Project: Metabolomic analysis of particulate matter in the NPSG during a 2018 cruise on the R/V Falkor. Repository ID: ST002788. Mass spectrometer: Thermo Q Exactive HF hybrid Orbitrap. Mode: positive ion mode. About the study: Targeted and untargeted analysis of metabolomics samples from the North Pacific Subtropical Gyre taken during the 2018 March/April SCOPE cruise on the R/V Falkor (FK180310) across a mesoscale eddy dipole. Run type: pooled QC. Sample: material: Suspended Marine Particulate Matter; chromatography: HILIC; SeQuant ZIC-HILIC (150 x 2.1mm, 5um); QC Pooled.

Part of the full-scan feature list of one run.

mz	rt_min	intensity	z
348.238	14.76	3.3e4	-
167.068	14.78	9.9e4	-
165.064	14.78	8.7e4	-
225.207	14.78	5.5e4	-
249.185	14.78	3.8e4	-
177.055	14.78	3.6e4	-
224.128	14.78	3.6e4	-
214.144	14.78	3.3e4	-
356.280	14.78	3.0e4	-
95.049	14.79	6.2e4	-
382.244	14.79	4.6e4	-
394.244	14.79	4.6e4	-
304.212	14.79	4.2e4	-
130.159	14.81	5.7e4	-
163.075	14.81	5.6e4	-
292.139	14.81	3.9e4	-
242.020	14.81	3.6e4	-
178.963	14.81	3.6e4	-
390.212	14.81	3.3e4	-
172.097	14.81	2.9e4	-
360.202	14.82	3.8e4	-
220.118	14.82	3.6e4	-
274.201	14.84	3.3e4	-
318.228	14.84	3.0e4	-
167.143	14.86	3.9e4	-
232.191	14.86	3.8e4	-
90.055	14.86	3.6e4	-
277.199	14.86	3.1e4	-
95.049	14.87	7.0e4	-
259.118	14.89	3.1e4	-
105.066	14.90	3.4e4	-
149.133	14.90	3.4e4	-
350.181	14.92	3.8e4	-
294.155	14.92	3.7e4	-
114.111	14.92	3.6e4	-
138.028	14.93	8.1e4	-
337.205	14.93	3.7e4	-
437.997	14.93	3.6e4	-
136.076	14.93	3.5e4	-
222.953	14.93	3.2e4	-
